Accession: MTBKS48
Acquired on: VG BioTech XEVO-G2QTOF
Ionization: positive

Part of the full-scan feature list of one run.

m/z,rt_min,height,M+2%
741.233,3.78,8.3e2,-
575.176,3.79,5.2e2,-
288.061,3.79,6.6e2,-
611.159,3.79,5.1e2,-
315.134,3.81,5.7e2,-
154.991,3.81,4.4e2,-
111.020,3.81,4.1e2,-
128.949,3.82,5.2e2,-
141.958,3.82,3.2e2,-
433.117,3.83,5.6e2,-
449.104,3.83,4.4e2,-
110.021,3.83,4.6e2,-
219.101,3.83,4.7e2,-
111.019,3.84,5.9e2,-
207.136,3.84,5.3e2,-
595.157,3.84,3.2e2,-
151.077,3.84,4.2e2,-
387.140,3.84,3.2e2,-
189.128,3.85,5.6e2,-
111.985,3.85,3.1e2,-
189.095,3.85,8.9e2,-
169.976,3.85,7.0e2,-
179.070,3.85,3.4e2,-
219.101,3.86,8.1e2,-
207.062,3.86,6.7e2,-
182.986,3.86,6.3e2,-
800.351,3.86,5.6e2,-
162.095,3.86,9.0e2,-
318.136,3.86,3.2e2,-
171.993,3.87,4.0e2,-
189.097,3.88,5.1e2,-
162.098,3.89,3.4e2,-
111.020,3.89,5.2e2,-
154.990,3.89,4.1e2,-
207.069,3.90,4.3e2,-
130.966,3.90,7.1e2,-
207.139,3.90,5.9e2,-
189.089,3.91,3.1e2,-
433.115,3.91,6.7e2,-
154.992,3.91,5.6e2,-
153.011,3.91,3.2e2,-
171.996,3.92,3.8e2,-
169.980,3.92,6.0e2,-
169.127,3.92,4.0e2,-
223.132,3.92,3.8e2,-
169.122,3.92,4.7e2,-
186.960,3.93,8.3e2,-
187.131,3.93,3.9e2,-
199.990,3.93,5.0e2,-
187.136,3.93,4.1e2,-
171.991,3.94,3.6e2,-
128.949,3.94,4.4e2,-
110.020,3.94,4.2e2,-
223.135,3.94,4.1e2,-
144.044,3.94,3.4e2,-
207.065,3.94,5.1e2,-
223.132,3.95,4.1e2,-
111.023,3.95,3.4e2,-
438.241,3.97,5.6e2,-
975.230,3.97,4.6e2,-
226.154,3.97,3.2e2,-
183.138,3.98,8.9e2,-
129.056,3.98,4.3e2,-
208.146,3.98,3.9e2,-
438.240,3.98,6.0e2,-
617.128,3.98,4.3e2,-
147.116,3.98,6.3e2,-
151.075,3.98,6.0e2,-
1158.326,3.98,3.3e2,-
436.120,3.99,6.1e2,-
528.050,3.99,3.8e2,-
149.096,3.99,8.1e2,-
167.110,3.99,6.3e2,-
632.085,3.99,5.7e2,-
975.250,3.99,4.4e2,-
208.141,3.99,6.7e2,-
129.054,3.99,6.6e2,-
123.080,3.99,5.0e2,-
167.102,4.00,3.5e2,-
223.134,4.00,4.5e2,-
975.237,4.00,6.9e2,-
107.086,4.00,3.6e2,-
632.077,4.00,4.4e2,-
288.062,4.01,7.2e2,-
311.130,4.01,4.3e2,-
166.131,4.01,3.6e2,-
975.252,4.01,5.2e2,-
169.980,4.01,5.1e2,-
146.058,4.01,6.2e2,-
147.052,4.02,4.1e2,-
238.076,4.02,7.8e2,-
137.058,4.02,5.7e2,-
131.070,4.02,3.5e2,-
189.047,4.02,4.3e2,-
341.138,4.02,3.6e2,-
117.056,4.02,3.4e2,-
161.079,4.02,9.2e2,-
144.069,4.02,5.3e2,-
323.129,4.02,4.4e2,-
358.145,4.02,5.0e2,-
